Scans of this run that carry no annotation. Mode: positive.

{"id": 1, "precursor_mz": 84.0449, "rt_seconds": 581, "mz_values": [57.054, 84.045, 56.050, 67.055], "intensity_values": [100, 70, 50, 2]}

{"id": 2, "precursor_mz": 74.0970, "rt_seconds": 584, "mz_values": [74.097, 56.050, 69.498, 57.071, 57.034], "intensity_values": [100, 47, 4, 3, 3]}

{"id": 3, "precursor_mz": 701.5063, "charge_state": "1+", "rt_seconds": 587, "mz_values": [701.505, 459.319, 375.188, 376.174, 431.250, 589.384, 320.184, 347.192, 460.305, 348.175, 488.298, 477.257, 302.172, 354.774, 420.710, 340.256, 122.087], "intensity_values": [100, 20, 13, 9, 4, 4, 3, 3, 3, 2, 2, 2, 2, 2, 2, 2, 2]}

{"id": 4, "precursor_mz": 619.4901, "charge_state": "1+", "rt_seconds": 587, "mz_values": [619.491, 321.239, 550.268, 95.086, 72.031, 86.072, 71.105], "intensity_values": [100, 5, 4, 3, 3, 3, 2]}

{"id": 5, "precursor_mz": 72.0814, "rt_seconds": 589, "mz_values": [72.081, 55.055, 57.058, 55.019, 56.050, 54.034, 53.039, 70.066], "intensity_values": [100, 27, 10, 3, 2, 2, 1, 1]}

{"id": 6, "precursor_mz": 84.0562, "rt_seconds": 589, "mz_values": [57.054, 84.056, 56.050, 67.055, 67.030], "intensity_values": [100, 56, 56, 3, 2]}

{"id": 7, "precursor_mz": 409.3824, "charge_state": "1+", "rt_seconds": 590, "mz_values": [95.086, 109.101, 81.070, 409.387, 121.065, 137.132, 123.117, 67.055, 107.086, 121.101, 135.117, 93.070, 55.055, 69.070, 83.086, 149.132, 229.194, 231.211], "intensity_values": [100, 68, 67, 53, 50, 39, 29, 28, 25, 23, 22, 21, 20, 20, 19, 18, 18, 15]}

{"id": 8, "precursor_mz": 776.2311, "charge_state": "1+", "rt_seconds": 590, "mz_values": [91.058, 355.069, 299.061, 285.009, 73.047, 225.043, 114.073, 371.100, 359.028, 429.088, 268.978, 223.063, 167.055, 283.030, 266.998, 281.050, 149.045, 227.022], "intensity_values": [100, 70, 59, 46, 46, 44, 36, 34, 31, 26, 21, 20, 20, 18, 13, 11, 11, 10]}

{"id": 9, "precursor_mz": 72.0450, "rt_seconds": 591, "mz_values": [55.055, 72.045, 57.058, 55.019, 56.050, 54.035, 70.066, 53.039], "intensity_values": [100, 52, 35, 10, 7, 4, 4, 3]}

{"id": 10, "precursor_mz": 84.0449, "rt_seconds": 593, "mz_values": [57.054, 84.045, 56.050, 67.055, 67.030], "intensity_values": [100, 78, 57, 3, 3]}

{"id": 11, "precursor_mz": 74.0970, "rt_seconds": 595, "mz_values": [74.097, 56.050, 57.034, 57.071], "intensity_values": [100, 60, 4, 2]}

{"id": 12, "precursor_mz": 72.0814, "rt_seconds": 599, "mz_values": [72.081, 55.055, 57.058, 55.019, 56.050, 54.035, 53.039, 70.066], "intensity_values": [100, 27, 10, 3, 2, 1, 1, 1]}

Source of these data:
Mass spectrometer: Q Exactive Plus
Method: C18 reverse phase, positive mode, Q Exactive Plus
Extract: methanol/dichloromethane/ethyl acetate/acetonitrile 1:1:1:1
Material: backyard soil
Setting: city: Durham
State: NC
Study: Universtiy of Oklahoma USA soils 2019
